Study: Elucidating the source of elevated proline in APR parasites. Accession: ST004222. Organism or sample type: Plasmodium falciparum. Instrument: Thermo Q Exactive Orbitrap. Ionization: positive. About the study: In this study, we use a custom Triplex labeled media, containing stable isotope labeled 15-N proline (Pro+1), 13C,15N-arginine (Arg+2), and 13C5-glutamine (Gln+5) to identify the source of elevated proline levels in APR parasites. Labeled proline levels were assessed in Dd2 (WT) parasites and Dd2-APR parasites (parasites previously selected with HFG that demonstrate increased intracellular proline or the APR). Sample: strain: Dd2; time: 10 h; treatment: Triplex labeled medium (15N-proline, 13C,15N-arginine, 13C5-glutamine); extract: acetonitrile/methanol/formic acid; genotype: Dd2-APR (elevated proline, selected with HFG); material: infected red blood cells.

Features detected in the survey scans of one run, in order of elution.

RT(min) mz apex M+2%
8.90 288.923 2.4e5 -
8.91 309.139 6.6e5 -
8.92 119.084 2.5e5 -
8.93 156.042 9.3e5 7
8.93 257.148 5.9e5 -
8.95 325.133 3.3e5 -
8.95 204.069 3.0e5 -
8.96 144.983 7.8e5 -
8.99 118.065 1.1e6 -
9.01 142.948 3.5e5 -
9.02 118.065 1.1e6 -
9.02 164.930 3.2e5 -
9.03 250.178 2.8e5 -
9.05 190.108 2.4e5 -
9.05 118.066 1.0e6 -
9.05 131.118 6.4e5 -
9.06 118.065 1.1e6 -
9.06 142.027 7.7e5 -
9.08 319.162 1.9e5 -
9.09 397.207 1.9e5 -
9.10 142.027 1.2e6 -
9.10 118.065 1.1e6 -
9.10 144.102 4.3e5 -
9.10 164.009 3.8e5 -
9.10 185.991 3.7e5 -
9.11 298.084 1.8e5 -
9.11 276.102 1.9e5 -
9.11 301.137 1.8e5 -
9.12 77.038 3.1e5 -
9.13 279.155 7.8e5 -
9.13 120.966 2.0e5 -
9.13 261.088 6.7e5 -
9.14 118.065 1.2e6 -
9.14 177.093 2.1e5 -
9.14 515.226 3.0e5 -
9.14 177.110 4.0e5 -
9.15 171.150 6.2e5 -
9.15 258.117 1.8e5 -
9.15 177.144 4.8e5 -
9.15 362.087 2.1e5 -
9.16 142.027 1.3e6 -
9.16 177.108 2.7e5 -
9.16 130.098 1.0e6 -
9.16 177.183 7.5e5 -
9.16 177.096 6.2e5 -
9.16 132.102 5.5e5 -
9.17 177.113 6.2e5 -
9.17 177.127 5.5e5 -
9.17 71.062 3.8e5 -
9.17 332.562 3.5e5 -
9.17 428.038 3.2e5 -
9.17 564.052 2.4e5 -
9.17 542.070 2.2e5 -
9.17 687.103 1.9e5 -
9.17 136.062 3.6e5 -
9.18 118.066 1.1e6 -
9.18 158.093 2.8e5 -
9.18 320.215 2.8e5 -
9.18 294.199 1.7e5 -
9.18 73.789 2.3e5 -
9.18 199.102 7.0e5 -
9.18 195.123 1.8e5 -
9.19 71.062 4.2e5 -
9.19 130.098 1.1e6 -
9.19 160.093 1.0e6 -
9.19 176.117 8.4e5 -
9.19 686.100 5.8e5 -
9.20 159.096 4.1e5 -
9.20 159.109 3.3e5 -
9.20 367.144 2.3e5 -
9.20 70.065 1.7e5 -
9.20 77.038 3.6e5 -
9.20 221.084 2.2e5 -
9.22 177.131 2.2e5 -
9.22 324.060 1.8e5 -
9.23 177.112 3.9e5 -
9.24 178.059 5.9e5 -
9.24 148.043 1.8e5 -
9.24 101.079 7.1e5 -
9.26 124.059 2.9e5 -
9.26 157.074 2.5e5 -
9.26 84.960 4.7e5 -
9.27 118.087 5.0e5 -
9.27 233.161 3.6e5 -
9.28 200.041 2.1e5 -
9.29 178.059 1.3e6 -
9.29 77.038 3.5e5 -
9.30 77.038 3.5e5 -
9.31 116.071 1.2e6 -
9.31 133.098 6.0e5 -
9.31 118.066 1.2e6 -
9.31 117.074 6.4e5 -
9.31 179.062 3.7e5 -
9.31 71.062 2.7e5 -
9.33 115.087 2.4e5 -
9.34 118.065 1.1e6 -
9.34 116.071 8.3e5 -
9.34 227.114 2.1e5 -
9.35 130.087 3.0e5 -
9.35 119.118 2.1e5 -
